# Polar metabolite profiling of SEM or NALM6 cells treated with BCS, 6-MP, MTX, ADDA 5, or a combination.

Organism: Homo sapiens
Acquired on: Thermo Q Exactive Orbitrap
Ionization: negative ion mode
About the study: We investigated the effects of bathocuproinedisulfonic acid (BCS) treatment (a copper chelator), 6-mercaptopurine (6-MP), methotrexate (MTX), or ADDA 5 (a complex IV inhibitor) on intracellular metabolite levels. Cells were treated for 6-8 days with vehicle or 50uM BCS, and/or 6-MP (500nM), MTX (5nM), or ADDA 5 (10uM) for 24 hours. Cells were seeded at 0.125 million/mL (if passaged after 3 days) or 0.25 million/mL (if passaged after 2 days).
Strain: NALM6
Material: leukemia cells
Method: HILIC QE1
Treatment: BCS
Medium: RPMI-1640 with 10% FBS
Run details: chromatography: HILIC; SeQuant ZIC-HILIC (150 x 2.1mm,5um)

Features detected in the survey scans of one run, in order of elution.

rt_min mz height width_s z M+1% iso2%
4.68 259.966 1.8e6 5 - - -
4.68 241.974 1.7e6 17 - - -
4.68 237.977 1.6e6 8 - - -
4.68 310.978 1.4e6 8 - - -
4.68 262.983 1.3e6 8 - - -
4.68 286.972 1.2e6 13 - - -
4.68 242.005 8.6e5 12 - - -
4.68 309.993 8.5e5 3 - - -
4.68 256.009 6.2e5 8 - - -
4.70 277.944 3.7e6 4 - - -
4.70 395.008 3.4e6 6 - - -
4.70 426.956 1.8e6 9 - - -
4.71 153.992 3.8e6 6 - - -
4.71 333.043 2.7e6 10 - - -
4.71 306.971 2.2e6 6 - - -
4.71 364.062 1.5e6 6 - - -
4.71 395.181 1.2e6 8 - - -
4.71 279.991 1.1e6 5 - - -
4.73 413.084 1.3e6 10 - - -
4.73 437.049 6.7e5 6 - - -
4.76 258.999 2.9e6 5 - - -
4.76 220.974 2.1e6 5 - - -
4.76 272.003 2.0e6 5 - - -
4.76 123.009 2.0e6 45 - - -
4.76 258.996 1.9e6 5 - - -
4.76 290.991 1.7e6 5 - - -
4.76 307.010 1.5e6 5 - - -
4.76 395.995 1.3e6 5 - - -
4.76 395.023 8.3e5 5 - - -
4.76 283.987 5.9e5 6 - - -
4.76 319.969 5.8e5 5 - - -
4.76 246.975 4.5e5 10 - - -
4.76 263.992 4.3e5 6 - - -
4.84 593.982 5.1e5 5 - - -
4.84 233.982 6.1e6 4 - - -
4.84 196.979 6.1e6 10 - - -
4.84 137.105 5.2e6 18 - - -
4.84 233.030 4.7e6 3 - - -
4.84 227.005 3.6e6 3 - - -
4.84 272.003 3.5e6 4 - - -
4.84 231.983 3.3e6 4 - - -
4.84 416.948 2.4e6 3 1 20 -
4.84 382.966 2.3e6 4 - - -
4.84 380.987 2.2e6 5 - - -
4.84 426.938 1.8e6 5 - - -
4.84 255.234 1.8e6 3 - - -
4.84 366.971 1.8e6 7 - - -
4.84 367.007 1.8e6 4 - - -
4.84 230.982 1.7e6 4 - - -
4.84 594.979 1.5e6 8 1 32 -
4.84 249.062 1.5e6 4 - - -
4.84 274.001 1.4e6 14 - - -
4.84 337.013 1.3e6 5 - - -
4.84 813.924 1.0e6 29 - - -
4.84 261.062 9.1e5 5 - - -
4.84 263.998 7.1e5 8 - - -
4.84 283.265 6.3e5 4 - - -
4.84 372.958 6.3e5 13 - - -
4.84 293.177 6.3e5 5 - - -
4.84 257.872 4.9e5 7 - - -
4.84 383.977 4.2e5 8 - - -
4.84 165.067 4.2e5 11 - - -
4.84 259.018 4.1e5 14 - - -
4.90 232.974 4.0e6 6 - - -
4.90 258.979 1.3e6 5 - - -
4.92 275.980 5.6e6 7 - - -
4.92 273.977 5.1e6 11 - - -
4.92 303.975 4.7e6 9 - - -
4.92 227.005 1.6e6 6 - - -
4.92 364.991 6.4e6 10 1 13 8
4.92 260.993 6.3e6 5 - - -
4.92 269.039 5.6e6 13 1 15 -
4.92 106.996 5.3e6 6 - - -
4.92 625.950 5.1e6 3 1 23 -
4.92 347.043 4.5e6 5 1 14 -
4.92 586.993 4.5e6 9 1 26 9
4.92 101.025 3.5e6 27 - - -
4.92 416.947 3.0e6 4 - - -
4.92 492.933 2.9e6 5 - - -
4.92 426.938 2.9e6 10 1 12 13
4.92 593.960 2.8e6 6 - - -
4.92 261.967 2.7e6 5 - - -
4.92 350.010 2.6e6 13 - - -
4.92 410.960 2.4e6 5 - - -
4.92 379.979 2.1e6 4 - - -
4.92 261.981 2.1e6 8 - - -
4.92 426.955 2.1e6 3 1 16 -
4.92 87.884 2.1e6 6 - - -
4.92 170.010 1.9e6 38 - - -
4.92 794.936 1.9e6 5 - - -
4.92 94.981 1.8e6 18 - - -
4.92 207.051 1.7e6 63 - - -
4.92 126.986 1.7e6 32 - - -
4.92 391.034 1.7e6 4 - - -
4.92 249.062 1.6e6 13 - - -
4.92 185.987 1.5e6 21 - - -
4.92 255.234 1.4e6 13 - - -
4.92 99.009 1.4e6 14 - - -
4.92 167.994 1.3e6 18 - - -
4.92 398.956 1.3e6 3 - - -
